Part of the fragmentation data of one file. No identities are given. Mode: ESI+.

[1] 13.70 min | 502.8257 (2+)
88.1122: 26
164.9299: 27
266.8779: 20
284.8891: 59
306.8708: 11
368.8263: 27
382.8652: 6
386.8372: 100
404.8476: 84
490.8198: 2

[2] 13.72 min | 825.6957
62.9386: 6
130.9967: 9
251.8339: 7
421.9694: 8
634.4501: 8
764.0242: 8
825.6895: 100

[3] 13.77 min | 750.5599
88.1122: 100
430.0852: 2
579.1988: 2
605.4172: 2

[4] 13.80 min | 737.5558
79.0048: 3
116.0293: 4
378.7470: 4
495.3006: 3
529.3719: 4
731.1213: 4
737.5544: 100

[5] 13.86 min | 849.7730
61.0346: 71
128.0175: 87
586.2083: 100
708.7274: 99

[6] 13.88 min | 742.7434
142.9485: 8
314.1421: 7
386.1462: 8
426.8271: 12
428.3192: 7
510.7678: 59
528.7785: 100
546.7870: 56

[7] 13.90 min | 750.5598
88.1122: 100
149.9710: 2
228.2053: 2
508.7249: 2

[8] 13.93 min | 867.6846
70.0658: 47
84.0858: 46
102.1275: 52
142.9478: 100
431.1923: 53
592.8699: 61
787.6349: 55

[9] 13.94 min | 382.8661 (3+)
142.9485: 11
164.9302: 65
244.8971: 5
262.9069: 19
266.8783: 47
284.8890: 100
346.8450: 4
364.8553: 5

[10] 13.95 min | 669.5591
57.0118: 8
124.9527: 7
207.9105: 9
270.2255: 9
301.2118: 62
329.1530: 10
490.9785: 9
669.5603: 100

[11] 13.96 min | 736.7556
71.0642: 6
74.0966: 11
314.9365: 8
358.7128: 8
368.3914: 9
410.2009: 8
498.7777: 9
662.4541: 8
718.7402: 100

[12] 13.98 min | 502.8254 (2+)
88.1121: 26
91.3676: 3
164.9299: 21
266.8781: 19
284.8891: 48
306.8712: 13
364.8509: 2
368.8277: 19
382.8670: 2
386.8373: 100
404.8477: 75

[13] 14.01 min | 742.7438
59.0495: 7
66.9503: 6
122.9130: 7
143.0249: 6
161.8542: 7
165.8092: 6
510.7656: 38
528.7776: 100
546.7875: 54

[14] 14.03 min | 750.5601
88.1122: 100
323.9456: 2

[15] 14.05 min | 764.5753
65.8816: 5
75.8788: 6
102.1279: 100
223.0156: 7
349.3652: 7
385.4311: 7
541.4800: 6
568.7610: 8

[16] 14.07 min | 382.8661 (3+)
142.9483: 9
164.9302: 63
244.8962: 6
262.9070: 15
266.8784: 46
284.8890: 100
346.8446: 3
364.8557: 5
382.8655: 3

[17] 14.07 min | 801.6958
216.2193: 7
545.4570: 8
638.7150: 10
801.6947: 100

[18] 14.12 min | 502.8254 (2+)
88.1123: 15
91.3670: 7
164.9299: 23
266.8782: 15
284.8888: 54
288.8604: 3
306.8705: 10
368.8272: 21
386.8372: 100
404.8477: 75

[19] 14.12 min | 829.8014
71.0856: 3
89.8631: 3
207.9267: 3
225.2227: 3
460.3844: 3
523.4733: 53
524.4692: 3
570.5472: 100
667.7562: 3

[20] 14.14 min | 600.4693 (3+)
133.0861: 19
164.9301: 3
177.1118: 6
284.8896: 4
333.6315: 3
368.8285: 3
386.8375: 29
404.8481: 100
415.2547: 40
600.4712: 10
767.3142: 3
1075.7771: 3
1508.4480: 3
1651.8007: 3

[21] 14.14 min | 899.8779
88.1122: 100

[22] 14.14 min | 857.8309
89.9436: 81
253.9773: 84
305.1723: 89
394.2210: 90
806.3506: 100

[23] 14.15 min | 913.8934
79.4770: 2
84.6022: 2
85.1014: 4
91.3677: 4
93.8843: 2
102.1279: 100
184.2734: 2

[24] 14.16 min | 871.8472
109.1119: 85
345.9935: 100
380.8667: 80
716.6602: 94

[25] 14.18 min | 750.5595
59.0496: 2
88.1122: 100
273.8319: 2
310.3640: 2
332.9537: 2
732.7551: 11

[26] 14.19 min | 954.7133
68.9378: 6
142.9482: 100
225.1457: 7
394.9690: 8
834.7505: 11

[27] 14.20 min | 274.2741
91.8857: 1
274.2743: 100

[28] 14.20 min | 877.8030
63.9564: 16
77.0019: 16
88.9748: 19
137.0704: 22
151.0389: 18
213.0434: 20
462.4959: 23
576.5051: 27
577.5056: 100
578.5159: 33
605.5479: 32
709.9089: 27

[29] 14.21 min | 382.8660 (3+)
142.9483: 9
164.9302: 73
244.8969: 7
262.9070: 18
266.8787: 44
284.8891: 100
346.8439: 4
364.8553: 6
382.8646: 4

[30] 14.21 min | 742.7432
59.0493: 7
137.0946: 6
233.2949: 7
241.1187: 6
426.8294: 12
510.7665: 28
511.6973: 6
528.7765: 100
539.1332: 6
546.7869: 76
587.0820: 6
702.2095: 6

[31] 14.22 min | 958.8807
70.5612: 4
70.8165: 4
102.1278: 100
121.8446: 4
172.5844: 5

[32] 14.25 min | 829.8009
215.8551: 4
225.2234: 6
232.9483: 5
417.8575: 4
425.7358: 4
523.4767: 35
570.5485: 100
769.3524: 5
822.0884: 5

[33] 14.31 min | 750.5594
88.1122: 100
385.0127: 2
413.3240: 2
446.3453: 2
552.2352: 2
562.7241: 2

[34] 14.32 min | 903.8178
72.0627: 92
80.0887: 72
198.0568: 99
259.9110: 100
267.2503: 82
276.7455: 84
392.6713: 97
735.8175: 92
847.8396: 99

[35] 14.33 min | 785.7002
82.1069: 6
91.8661: 7
202.8223: 8
306.1201: 7
496.7426: 8
594.8322: 8
594.9631: 9
785.7001: 100

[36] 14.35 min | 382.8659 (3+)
142.9482: 8
164.9302: 66
244.8966: 6
262.9071: 17
266.8784: 43
284.8890: 100
346.8452: 4
364.8552: 7
382.8658: 3

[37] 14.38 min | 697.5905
187.9086: 7
200.8717: 7
329.2459: 41
500.8658: 8
550.2476: 9
659.8528: 10
697.5862: 100

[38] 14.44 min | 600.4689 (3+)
133.0858: 25
177.1120: 11
221.1405: 2
284.8888: 12
368.8274: 4
372.9547: 2
386.8373: 29
404.8479: 100
415.2545: 38
455.7419: 3
525.3262: 3
600.4736: 14
660.0541: 3

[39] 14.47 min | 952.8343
75.2427: 52
81.3098: 43
91.3753: 100
115.2678: 49
128.6389: 46
148.4890: 51
224.2953: 51
224.4798: 53
321.4108: 49

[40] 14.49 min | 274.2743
274.2742: 100

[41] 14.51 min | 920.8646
88.0758: 3
88.1122: 100
102.1276: 3
176.9911: 2
189.9893: 3
584.3257: 3

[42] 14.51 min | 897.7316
87.0694: 53
93.0966: 61
116.9679: 58
634.4550: 76
897.7233: 100

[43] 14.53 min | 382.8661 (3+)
91.3747: 2
142.9483: 7
164.9302: 67
244.8960: 7
262.9073: 17
266.8784: 42
284.8891: 100
346.8443: 4
364.8550: 5
382.8645: 3

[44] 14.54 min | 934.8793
74.0966: 4
85.1010: 5
102.1279: 100
154.9181: 2
293.0567: 3
309.8523: 2
311.6826: 3
396.8167: 3
639.6317: 3
751.6447: 3

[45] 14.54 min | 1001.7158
124.9376: 4
128.8484: 3
142.9482: 100
166.1779: 3
247.9752: 4
557.3866: 4
881.7591: 42
950.6376: 4
969.9428: 4

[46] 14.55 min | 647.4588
87.9435: 3
91.0281: 3
241.0183: 3
347.1788: 4
348.7123: 3
441.2904: 5
456.2765: 3
542.5800: 3
549.4205: 3
558.8516: 4
647.4589: 100

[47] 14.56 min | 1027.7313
96.1295: 4
142.9483: 100
257.7855: 5
262.2467: 5
342.6862: 5
342.9759: 4
836.5432: 6
907.7748: 62
963.0683: 6

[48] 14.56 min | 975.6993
88.1122: 69
133.9217: 5
142.9483: 100
707.0177: 7
855.7376: 30

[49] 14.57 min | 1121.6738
164.9304: 100
213.0075: 8
244.8966: 30
262.9068: 69
306.2924: 8
373.9485: 8
539.9314: 9
881.7501: 14
901.0298: 11
977.7843: 10

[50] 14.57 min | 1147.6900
142.9483: 11
164.9305: 100
244.8955: 19
262.9069: 68
452.8395: 11
452.9055: 10
655.5898: 10
907.7645: 45
917.4529: 12
1101.0414: 11

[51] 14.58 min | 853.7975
114.1143: 10
121.1017: 11
237.9637: 10
380.9592: 11
396.9338: 11
522.9225: 11
551.4980: 17
552.5059: 51
553.5090: 59
554.5119: 22
578.5201: 58
579.5283: 100
580.5324: 83
581.5406: 15

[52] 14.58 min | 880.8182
74.0967: 32
96.9527: 19
158.9054: 19
181.8756: 18
183.1847: 19
481.0516: 18
577.5183: 77
579.5219: 69
580.5222: 41
581.5322: 34
599.4982: 100
603.5339: 27
606.5356: 27
861.9642: 29

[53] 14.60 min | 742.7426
140.0492: 7
164.9501: 6
325.1737: 8
426.8280: 11
452.5009: 7
468.5024: 9
510.7680: 65
528.7795: 100
546.3022: 6
546.7869: 66
546.8607: 8

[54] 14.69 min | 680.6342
54.0204: 13
59.0495: 13
76.0547: 14
89.0935: 13
94.9388: 16
312.2889: 100
313.2929: 67
362.0742: 18
369.9869: 17
466.5321: 17

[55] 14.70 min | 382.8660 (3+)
142.9484: 8
164.9303: 69
244.8963: 6
262.9072: 19
266.8786: 45
284.8892: 100
346.8455: 4
364.8560: 6
382.8649: 2

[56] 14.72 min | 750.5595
88.1123: 100
322.3848: 2
581.4421: 2

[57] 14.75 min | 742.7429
59.0495: 8
67.8925: 5
74.0921: 6
127.8251: 5
173.0316: 6
256.1923: 6
408.8194: 10
426.8324: 10
448.8081: 7
510.7665: 47
528.7783: 100
546.7888: 71
659.8887: 6

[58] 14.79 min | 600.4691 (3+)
133.0860: 23
164.9303: 3
177.1120: 9
221.1389: 3
266.8778: 3
284.8892: 3
382.8649: 2
386.8379: 33
404.8477: 100
415.2539: 29
502.8242: 3
592.0110: 2
600.4721: 4
963.7806: 2

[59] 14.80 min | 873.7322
93.0051: 88
149.9451: 83
184.8960: 86
212.7986: 84
280.8496: 86
298.0694: 86
752.5884: 100

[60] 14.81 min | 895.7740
156.0022: 17
275.8001: 18
411.0070: 18
452.1076: 18
895.7640: 100

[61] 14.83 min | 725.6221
55.0348: 13
80.0042: 17
91.8838: 17
105.9295: 16
105.9854: 18
357.2770: 23
725.6190: 100

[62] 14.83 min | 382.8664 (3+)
142.9481: 8
164.9302: 68
244.8968: 5
262.9072: 20
266.8784: 44
284.8891: 100
346.8450: 4
364.8553: 6
382.8667: 2

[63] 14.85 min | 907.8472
69.9989: 8
244.0741: 9
413.2865: 11
579.5278: 15
605.5419: 68
606.5530: 72
607.5580: 100
608.5593: 75
632.5645: 13
633.5743: 23
634.5662: 10
747.4081: 11

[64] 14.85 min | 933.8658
281.8247: 28
314.1680: 30
338.3003: 31
410.3276: 28
528.9816: 30
540.6451: 23
605.5375: 49
632.5636: 43
633.5737: 54
634.5731: 100
675.4521: 29
750.1303: 31

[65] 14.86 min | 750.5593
59.0497: 3
88.1123: 100
192.0058: 2
220.2355: 2
466.1962: 2
538.2527: 2

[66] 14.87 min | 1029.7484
133.9274: 7
142.9485: 100
197.1415: 7
540.3255: 9
785.5432: 8
909.7938: 51

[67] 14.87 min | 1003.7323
142.9484: 100
163.0952: 5
255.9424: 6
883.7621: 30
963.7306: 7
1000.0980: 6

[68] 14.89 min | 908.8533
74.0966: 100
95.0449: 23
164.9437: 21
197.8188: 24
217.0437: 26
397.8009: 27
605.5415: 40
607.5535: 46
625.5124: 30
627.5355: 46

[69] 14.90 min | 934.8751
74.0966: 100
147.8610: 11
182.9942: 8
246.1518: 9
646.6707: 10
901.0005: 10

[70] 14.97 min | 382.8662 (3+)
142.9484: 10
164.9302: 69
244.8963: 6
262.9071: 17
266.8784: 41
284.8891: 100
346.8447: 4
364.8565: 6
382.8641: 3

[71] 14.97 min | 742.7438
99.0728: 4
213.8213: 5
303.3056: 5
347.7359: 5
408.8190: 8
422.8897: 6
510.7666: 48
528.7778: 100
532.0303: 6
546.7878: 54
582.2028: 6
690.2062: 6

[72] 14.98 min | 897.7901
102.0916: 7
116.9223: 7
494.4031: 8
766.2852: 9
799.7482: 8
897.7882: 100

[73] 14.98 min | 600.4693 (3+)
133.0859: 21
177.1120: 11
284.8893: 4
371.2312: 3
386.8379: 35
404.8481: 100
415.2546: 37
502.8231: 4
542.2808: 3
559.2863: 3
600.4683: 11
938.6093: 3
1518.3461: 4
1538.5928: 3

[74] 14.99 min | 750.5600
59.0495: 2
88.1122: 100

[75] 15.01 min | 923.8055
88.1122: 8
126.8425: 9
228.2486: 8
232.8486: 7
302.8393: 7
328.7746: 7
543.0836: 8
608.1486: 7
923.8037: 100

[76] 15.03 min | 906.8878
76.0006: 3
87.8626: 3
88.1122: 100
165.1003: 3
311.6603: 4
323.1010: 4
606.9126: 4

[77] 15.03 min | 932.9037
88.1123: 100
132.1934: 6
206.5081: 8
248.9049: 6
403.3166: 6

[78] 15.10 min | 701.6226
50.9007: 16
59.0496: 22
96.9446: 19
143.0167: 31
333.2750: 26
508.2727: 26
701.6216: 100

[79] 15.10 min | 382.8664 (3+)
142.9482: 8
164.9302: 65
244.8968: 6
262.9071: 20
266.8784: 43
284.8891: 100
346.8444: 4
364.8554: 5
382.8674: 2

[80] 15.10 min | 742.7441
53.9370: 5
59.0495: 9
59.9676: 6
66.0721: 6
87.9166: 9
109.1462: 6
144.0230: 6
298.1971: 8
510.7688: 46
528.7800: 100
535.2368: 7
546.7889: 88
664.3409: 8

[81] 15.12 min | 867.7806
60.3686: 8
283.8949: 9
343.5890: 8
562.5795: 11
867.7785: 100

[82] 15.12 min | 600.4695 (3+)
133.0858: 18
177.1121: 10
284.8893: 8
327.1997: 2
357.0056: 2
382.8636: 2
386.8372: 28
404.8479: 100
415.2542: 43
502.8271: 2
600.4709: 8
869.6290: 3
1459.1748: 2
1572.5427: 3

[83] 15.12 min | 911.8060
69.0620: 6
74.9415: 4
214.0489: 4
274.8702: 5
304.3721: 5
316.7238: 5
446.0724: 6
627.5300: 9
757.9818: 5
911.8040: 100

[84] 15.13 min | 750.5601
88.1122: 100
157.8975: 2

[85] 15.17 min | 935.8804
118.0447: 53
277.0248: 53
279.1561: 52
542.5941: 50
607.5491: 65
635.5803: 79
636.5865: 100

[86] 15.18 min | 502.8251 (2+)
88.1122: 19
91.3674: 6
164.9302: 29
266.8786: 18
284.8891: 57
288.8607: 3
306.8708: 13
368.8267: 26
382.8656: 3
386.8373: 100
404.8480: 79

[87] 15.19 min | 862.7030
409.4747: 23
465.0055: 21
550.7574: 36
568.7692: 100
630.7247: 24

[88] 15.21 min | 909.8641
89.9088: 57
107.9664: 54
606.5475: 94
607.5505: 82
608.5656: 100

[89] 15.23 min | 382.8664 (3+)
142.9483: 8
164.9302: 69
244.8972: 6
262.9071: 19
266.8784: 41
284.8891: 100
346.8464: 4
364.8546: 5
382.8684: 3

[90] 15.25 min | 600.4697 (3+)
133.0860: 23
164.9303: 3
177.1122: 15
284.8909: 4
368.8268: 3
386.8383: 29
404.8481: 100
415.2545: 42
600.4737: 10
724.7363: 3

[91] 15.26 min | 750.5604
59.0494: 2
88.1122: 100
549.4441: 2

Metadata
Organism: Homo sapiens
MS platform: Thermo Q Exactive Orbitrap
Sample: strain: 22Rv1; genotype: THEM6 knockout 2 (CRISPR); material: prostate cancer cells; extract: butanol-methanol 1:1; condition: 22rv1_T6_KO2; chromatography: Reversed phase; Acquity CSH C18 (100 x 2.1mm, 1.7um)
Study: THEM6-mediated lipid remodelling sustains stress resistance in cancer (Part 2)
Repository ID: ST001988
